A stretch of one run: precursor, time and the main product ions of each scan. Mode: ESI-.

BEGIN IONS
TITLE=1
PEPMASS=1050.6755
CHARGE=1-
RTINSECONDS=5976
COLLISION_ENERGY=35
691.503 14
708.561 21
1014.586 18
1032.553 100
END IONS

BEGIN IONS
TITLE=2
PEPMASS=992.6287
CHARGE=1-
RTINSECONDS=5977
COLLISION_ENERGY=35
339.322 5
452.474 5
664.523 20
762.527 4
956.613 15
974.569 100
END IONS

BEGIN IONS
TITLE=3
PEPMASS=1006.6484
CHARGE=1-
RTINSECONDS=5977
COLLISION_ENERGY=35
339.264 6
452.440 5
664.569 23
665.589 10
970.632 10
971.637 9
988.648 100
989.605 59
END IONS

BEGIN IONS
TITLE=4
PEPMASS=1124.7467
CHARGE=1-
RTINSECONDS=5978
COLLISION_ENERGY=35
339.295 16
452.382 27
453.328 4
512.438 4
710.579 27
711.603 7
908.503 10
926.706 6
1088.797 5
1105.749 43
1106.643 100
END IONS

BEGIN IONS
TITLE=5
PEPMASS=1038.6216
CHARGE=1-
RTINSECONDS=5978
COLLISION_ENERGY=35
339.199 6
470.343 6
696.484 16
794.405 6
1002.568 16
1020.659 100
END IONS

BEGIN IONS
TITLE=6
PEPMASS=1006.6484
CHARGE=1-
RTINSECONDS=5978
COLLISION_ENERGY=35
664.511 7
665.542 17
666.527 7
971.598 13
972.631 7
989.676 100
990.588 49
END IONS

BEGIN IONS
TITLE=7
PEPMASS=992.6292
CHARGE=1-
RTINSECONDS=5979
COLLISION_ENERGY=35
339.290 6
452.332 6
664.550 19
762.564 5
956.631 13
974.591 100
END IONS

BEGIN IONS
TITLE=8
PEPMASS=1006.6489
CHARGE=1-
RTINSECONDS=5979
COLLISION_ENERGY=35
339.331 6
452.421 6
664.572 21
665.587 9
970.659 12
971.762 8
988.634 100
989.629 54
END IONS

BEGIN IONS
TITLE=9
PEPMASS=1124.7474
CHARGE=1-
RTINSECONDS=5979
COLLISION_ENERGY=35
339.325 12
452.346 25
453.379 4
512.435 5
710.545 26
711.562 6
907.622 5
908.646 10
926.684 4
1034.695 5
1088.606 5
1105.646 38
1106.637 100
END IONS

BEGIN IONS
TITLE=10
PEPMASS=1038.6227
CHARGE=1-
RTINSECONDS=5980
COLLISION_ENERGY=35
339.340 5
470.350 5
696.473 17
794.427 5
1002.553 16
1020.568 100
END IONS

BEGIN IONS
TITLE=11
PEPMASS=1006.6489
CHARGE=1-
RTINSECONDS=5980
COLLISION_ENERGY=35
664.667 8
665.553 15
666.668 6
971.607 12
972.648 6
989.677 100
990.614 45
END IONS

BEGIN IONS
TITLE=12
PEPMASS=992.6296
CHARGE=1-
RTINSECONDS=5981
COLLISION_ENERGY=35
339.256 6
452.416 5
664.517 20
665.546 8
956.682 12
957.683 7
974.620 100
975.609 51
END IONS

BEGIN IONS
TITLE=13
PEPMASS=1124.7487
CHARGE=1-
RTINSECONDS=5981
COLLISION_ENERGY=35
339.327 16
452.357 23
453.407 4
512.464 4
710.558 28
711.570 7
907.485 4
908.604 12
926.653 6
1088.734 4
1105.688 50
1106.680 100
END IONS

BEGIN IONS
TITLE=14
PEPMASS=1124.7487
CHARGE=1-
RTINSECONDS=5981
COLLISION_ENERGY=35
339.217 14
452.349 25
453.363 8
710.564 26
711.553 14
808.479 4
908.535 8
909.490 7
926.618 7
1106.636 100
1107.649 71
END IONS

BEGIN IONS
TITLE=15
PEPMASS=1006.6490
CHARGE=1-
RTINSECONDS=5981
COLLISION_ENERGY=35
664.598 6
665.544 16
666.570 5
971.644 12
972.713 7
989.645 100
990.610 39
END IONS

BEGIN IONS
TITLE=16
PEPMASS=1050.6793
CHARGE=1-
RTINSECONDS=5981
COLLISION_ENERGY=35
323.308 5
338.262 5
451.479 4
468.392 5
691.574 19
692.629 9
708.605 20
709.711 13
1014.657 14
1015.666 18
1032.641 83
1033.657 100
END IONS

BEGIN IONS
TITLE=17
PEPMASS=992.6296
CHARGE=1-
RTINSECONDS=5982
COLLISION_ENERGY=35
339.284 5
452.350 5
664.546 20
665.504 7
762.478 5
956.609 13
957.605 8
974.586 100
975.593 53
END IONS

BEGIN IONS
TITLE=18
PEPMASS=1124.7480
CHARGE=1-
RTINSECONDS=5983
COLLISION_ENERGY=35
339.276 15
452.342 21
453.357 4
710.540 25
711.501 9
908.508 10
926.588 6
1106.644 100
1107.676 48
END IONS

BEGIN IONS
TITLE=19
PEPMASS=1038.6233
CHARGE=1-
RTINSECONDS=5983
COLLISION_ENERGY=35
339.307 6
470.383 6
696.548 17
697.591 9
794.455 7
1002.578 15
1003.630 11
1020.632 100
1021.577 75
END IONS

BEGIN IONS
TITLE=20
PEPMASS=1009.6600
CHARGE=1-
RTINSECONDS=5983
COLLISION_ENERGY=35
665.573 9
666.576 11
972.662 13
990.609 100
991.596 31
END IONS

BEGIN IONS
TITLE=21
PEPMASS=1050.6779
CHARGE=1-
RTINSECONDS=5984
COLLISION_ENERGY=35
323.244 4
338.348 4
451.438 4
468.283 4
691.559 15
692.626 11
708.572 17
709.625 13
1014.585 11
1015.656 15
1032.598 86
1033.641 100
END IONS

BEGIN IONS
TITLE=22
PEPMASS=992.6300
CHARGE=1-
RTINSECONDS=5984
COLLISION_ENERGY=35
339.278 7
452.393 6
664.536 21
665.513 8
762.469 5
956.623 13
957.649 9
974.611 100
975.598 56
END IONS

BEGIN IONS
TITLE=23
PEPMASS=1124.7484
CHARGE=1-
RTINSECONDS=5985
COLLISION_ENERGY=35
339.296 15
452.358 23
453.333 6
494.349 5
710.526 23
711.530 10
908.459 12
909.608 5
926.598 6
1088.701 4
1106.671 100
1107.660 54
END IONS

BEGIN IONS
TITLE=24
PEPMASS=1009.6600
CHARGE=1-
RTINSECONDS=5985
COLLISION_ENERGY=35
664.709 4
665.567 10
666.509 14
667.675 8
972.671 8
973.670 14
990.018 8
990.642 69
991.603 100
END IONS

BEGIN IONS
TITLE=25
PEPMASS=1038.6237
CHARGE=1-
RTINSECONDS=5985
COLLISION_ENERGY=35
339.242 6
470.314 5
696.499 17
697.538 8
794.479 6
1002.558 13
1003.682 15
1020.627 100
1021.580 90
END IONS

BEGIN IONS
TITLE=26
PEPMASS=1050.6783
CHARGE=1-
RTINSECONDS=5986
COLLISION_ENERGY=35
338.129 5
468.309 6
691.396 21
692.605 8
708.577 20
709.598 14
792.493 4
1014.639 12
1015.738 14
1032.611 100
1033.642 75
END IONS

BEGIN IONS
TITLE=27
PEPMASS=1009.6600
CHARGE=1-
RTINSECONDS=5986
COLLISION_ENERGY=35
664.580 4
665.525 12
666.524 15
667.576 10
972.650 11
973.688 13
990.587 97
991.619 100
END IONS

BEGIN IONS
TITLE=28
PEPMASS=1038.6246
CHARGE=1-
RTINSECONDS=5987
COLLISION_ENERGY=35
339.291 5
696.471 12
697.561 12
794.458 5
795.517 4
1002.579 9
1003.660 14
1020.610 66
1021.566 100
END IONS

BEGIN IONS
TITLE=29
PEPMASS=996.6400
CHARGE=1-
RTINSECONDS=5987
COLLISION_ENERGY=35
665.485 5
666.567 7
667.572 7
959.560 12
977.580 100
978.659 20
END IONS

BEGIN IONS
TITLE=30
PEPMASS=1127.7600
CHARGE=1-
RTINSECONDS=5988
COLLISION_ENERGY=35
339.270 7
340.353 6
452.311 10
453.360 11
454.411 5
710.726 5
711.589 8
712.574 12
909.574 4
910.618 8
1108.686 100
1109.690 32
END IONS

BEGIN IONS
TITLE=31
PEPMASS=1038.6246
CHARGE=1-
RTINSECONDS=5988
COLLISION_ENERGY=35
697.514 12
698.382 7
795.612 4
1003.611 8
1004.633 16
1021.600 79
1022.633 100
END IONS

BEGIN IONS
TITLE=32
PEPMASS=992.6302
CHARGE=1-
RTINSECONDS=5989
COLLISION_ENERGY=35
664.592 6
665.564 13
763.531 4
957.634 13
958.602 5
975.606 100
976.639 31
END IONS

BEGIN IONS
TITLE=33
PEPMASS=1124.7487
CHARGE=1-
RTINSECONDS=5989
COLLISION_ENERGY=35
339.290 8
452.385 13
453.414 10
710.567 8
711.572 14
909.487 9
927.621 5
1107.670 100
1108.770 24
END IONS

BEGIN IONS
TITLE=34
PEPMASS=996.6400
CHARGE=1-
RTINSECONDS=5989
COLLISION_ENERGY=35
665.704 5
666.630 5
667.524 12
668.529 7
783.333 5
960.705 11
976.775 8
977.796 30
978.724 100
END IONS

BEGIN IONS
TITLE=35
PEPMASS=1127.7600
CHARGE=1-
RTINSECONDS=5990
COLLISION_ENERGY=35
339.256 7
340.221 7
452.344 7
453.339 11
454.378 5
710.708 5
711.587 7
712.636 13
910.569 8
1090.717 4
1108.661 100
1109.750 28
END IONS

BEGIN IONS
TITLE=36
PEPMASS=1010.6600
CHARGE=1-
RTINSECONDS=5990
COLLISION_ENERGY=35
665.588 9
666.609 10
667.573 16
668.594 7
973.540 10
974.669 12
990.853 7
991.638 100
992.624 97
END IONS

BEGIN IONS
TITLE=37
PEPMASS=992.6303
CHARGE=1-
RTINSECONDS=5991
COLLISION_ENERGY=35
664.587 5
665.552 14
763.537 4
957.635 13
958.770 4
975.604 100
976.681 30
END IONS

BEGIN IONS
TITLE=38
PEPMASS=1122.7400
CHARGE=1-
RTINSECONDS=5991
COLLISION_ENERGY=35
339.225 14
452.351 23
710.546 24
906.579 9
924.641 6
1104.623 100
END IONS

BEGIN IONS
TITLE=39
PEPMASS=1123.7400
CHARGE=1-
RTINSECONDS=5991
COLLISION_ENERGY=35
339.234 14
452.422 24
453.380 4
710.549 24
711.568 8
906.507 10
924.574 4
1104.635 100
1105.631 47
END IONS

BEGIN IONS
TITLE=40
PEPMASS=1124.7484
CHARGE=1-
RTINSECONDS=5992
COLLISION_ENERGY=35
339.303 10
340.338 5
452.407 12
453.375 8
710.629 9
711.548 14
712.628 4
909.611 8
927.647 5
1089.711 5
1107.656 100
1108.773 28
END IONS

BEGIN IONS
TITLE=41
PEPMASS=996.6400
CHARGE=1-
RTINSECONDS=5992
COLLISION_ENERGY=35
665.585 6
666.567 9
667.584 8
959.579 11
960.714 5
977.067 9
977.697 100
978.716 27
END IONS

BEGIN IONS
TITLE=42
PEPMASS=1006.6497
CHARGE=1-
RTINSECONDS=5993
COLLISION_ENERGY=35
339.358 4
664.545 24
970.640 13
988.592 100
END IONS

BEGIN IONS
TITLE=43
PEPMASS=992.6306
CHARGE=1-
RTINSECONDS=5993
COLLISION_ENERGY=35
664.697 7
665.602 11
957.617 13
975.630 100
976.604 30
END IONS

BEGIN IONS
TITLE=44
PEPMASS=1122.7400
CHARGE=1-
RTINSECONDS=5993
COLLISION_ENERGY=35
339.246 12
452.375 21
710.531 25
906.475 10
924.549 5
1086.590 4
1104.694 100
END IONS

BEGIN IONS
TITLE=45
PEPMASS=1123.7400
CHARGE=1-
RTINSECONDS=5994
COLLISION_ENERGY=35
339.254 16
452.341 26
453.355 6
710.552 26
711.634 9
906.501 13
907.573 4
924.588 6
1104.640 100
1105.712 53
END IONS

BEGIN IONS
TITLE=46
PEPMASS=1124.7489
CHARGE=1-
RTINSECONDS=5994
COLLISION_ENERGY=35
339.254 9
340.272 6
452.389 13
453.417 9
710.492 8
711.504 16
712.564 5
909.578 7
927.558 5
1107.645 100
1108.690 26
END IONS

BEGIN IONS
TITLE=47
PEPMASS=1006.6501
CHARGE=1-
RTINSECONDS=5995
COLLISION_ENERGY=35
452.380 4
664.511 20
970.584 12
988.600 100
END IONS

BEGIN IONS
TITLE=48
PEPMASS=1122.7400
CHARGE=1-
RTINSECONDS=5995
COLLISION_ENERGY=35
339.260 11
452.354 19
710.638 26
906.474 10
924.556 6
1086.727 4
1104.646 100
END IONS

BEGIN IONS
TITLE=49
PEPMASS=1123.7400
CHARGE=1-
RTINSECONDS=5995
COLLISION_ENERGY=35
339.232 15
452.383 29
453.368 5
512.406 4
710.578 25
711.639 12
906.480 10
907.518 4
924.558 6
1086.630 4
1104.656 100
1105.701 59
END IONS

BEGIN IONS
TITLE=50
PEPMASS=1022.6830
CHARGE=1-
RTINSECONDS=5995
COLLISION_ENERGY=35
680.584 14
986.609 9
1003.816 28
1004.652 100
END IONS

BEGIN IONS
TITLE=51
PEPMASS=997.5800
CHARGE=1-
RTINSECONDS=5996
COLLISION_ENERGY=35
666.521 5
667.548 6
960.646 11
978.640 100
979.639 13
END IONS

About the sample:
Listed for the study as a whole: food metagenome, blank sample
Acquired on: LTQ-FT (Thermo Fisher Scientific)
This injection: food: Natto; organism: food metagenome
Data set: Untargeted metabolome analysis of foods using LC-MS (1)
